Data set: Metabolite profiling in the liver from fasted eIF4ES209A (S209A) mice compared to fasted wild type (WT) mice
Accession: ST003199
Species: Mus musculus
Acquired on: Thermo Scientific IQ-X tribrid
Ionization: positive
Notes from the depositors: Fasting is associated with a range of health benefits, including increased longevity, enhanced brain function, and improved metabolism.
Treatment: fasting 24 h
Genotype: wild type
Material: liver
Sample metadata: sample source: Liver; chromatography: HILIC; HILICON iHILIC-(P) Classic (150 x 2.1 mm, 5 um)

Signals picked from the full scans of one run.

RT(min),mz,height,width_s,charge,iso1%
2.85,254.100,1.3e5,12,-,-
2.85,300.174,5.3e4,14,-,-
2.88,297.145,7.1e4,15,-,-
2.88,121.051,4.6e4,8,-,-
2.90,149.082,2.7e5,9,-,-
2.90,151.062,2.4e5,9,-,-
2.90,158.081,1.3e5,14,-,-
2.90,250.127,4.0e4,11,-,-
2.93,74.060,1.8e5,12,-,-
2.93,234.124,9.7e4,11,-,-
2.93,319.139,9.3e4,20,-,-
2.93,212.083,8.9e4,53,-,-
2.93,258.170,8.9e4,15,-,-
2.93,298.129,7.7e4,14,-,-
2.93,498.289,7.6e4,18,-,-
2.93,480.278,7.1e4,23,-,-
2.93,162.058,6.3e4,9,-,-
2.93,270.165,6.0e4,20,-,-
2.93,200.092,6.0e4,32,-,-
2.93,206.048,5.5e4,12,-,-
2.93,471.249,4.0e4,24,-,-
2.95,306.112,3.9e5,12,1,13
2.95,286.140,1.7e5,12,-,-
2.95,328.094,1.3e5,12,-,-
2.95,533.326,1.1e5,17,1,29
2.95,276.135,9.0e4,12,-,-
2.95,340.395,8.8e4,18,-,-
2.95,156.102,8.1e4,12,-,-
2.95,272.161,7.9e4,20,-,-
2.95,430.405,7.6e4,17,-,-
2.95,243.113,7.3e4,11,-,-
2.95,226.082,7.2e4,12,-,-
2.95,412.210,6.6e4,32,-,-
2.95,318.210,6.1e4,15,-,-
2.95,197.059,5.3e4,12,-,-
2.95,207.080,4.8e4,12,-,-
2.95,229.118,4.5e4,24,-,-
2.95,212.118,4.3e4,42,-,-
2.95,174.113,4.2e4,12,-,-
2.95,360.363,3.9e4,6,-,-
3.01,185.627,3.2e5,128,2,19
3.01,133.061,2.7e5,14,-,-
3.01,215.103,1.5e5,15,-,-
3.01,182.048,1.1e5,14,-,-
3.01,327.123,1.1e5,11,-,-
3.01,278.114,1.1e5,11,-,-
3.01,457.219,9.4e4,12,-,-
3.01,344.068,7.9e4,11,-,-
3.01,126.055,6.8e4,35,-,-
3.01,248.113,6.7e4,9,-,-
3.01,238.071,6.6e4,11,-,-
3.01,290.142,6.0e4,20,-,-
3.01,179.064,6.0e4,33,-,-
3.01,178.053,5.2e4,24,-,-
3.01,144.077,4.7e4,20,-,-
3.01,326.133,4.3e4,11,-,-
3.01,128.107,4.3e4,20,-,-
3.03,85.076,5.2e5,6,-,-
3.03,368.353,2.8e5,11,1,29
3.03,103.087,2.4e5,8,-,-
3.03,166.098,2.4e5,83,-,-
3.03,116.071,2.1e5,35,-,-
3.03,113.071,1.9e5,11,-,-
3.03,255.098,1.7e5,11,-,-
3.03,288.106,1.5e5,8,-,-
3.03,122.071,1.3e5,14,-,-
3.03,304.151,1.3e5,11,-,-
3.03,366.338,1.3e5,18,-,-
3.03,227.103,9.8e4,14,-,-
3.03,125.082,9.2e4,14,-,-
3.03,365.193,8.9e4,23,-,-
3.03,395.203,8.1e4,17,-,-
3.03,126.103,8.0e4,6,-,-
3.03,294.145,7.8e4,14,-,-
3.03,163.098,7.2e4,15,-,-
3.03,97.076,6.7e4,14,-,-
3.03,445.166,6.7e4,12,-,-
3.03,186.076,6.1e4,14,-,-
3.03,267.096,6.0e4,9,-,-
3.03,312.363,5.9e4,17,-,-
3.03,247.094,5.4e4,21,-,-
3.03,298.347,5.3e4,14,-,-
3.03,180.088,5.2e4,11,-,-
3.03,151.087,4.9e4,30,-,-
3.03,141.066,4.8e4,15,-,-
3.03,244.118,4.5e4,21,-,-
3.03,134.030,4.5e4,11,-,-
3.03,390.338,4.4e4,6,-,-
3.03,152.082,4.3e4,20,-,-
3.03,251.055,4.3e4,12,-,-
3.03,191.103,4.1e4,11,-,-
3.03,139.087,4.1e4,80,-,-
3.06,119.082,3.4e5,15,-,-
3.06,304.212,1.8e5,19,1,17
3.06,191.049,1.3e5,12,-,-
3.06,176.038,1.1e5,19,-,-
3.06,112.076,8.5e4,23,-,-
3.06,157.170,8.3e4,41,-,-
3.06,137.082,4.9e4,14,-,-
3.06,145.097,4.8e4,11,-,-
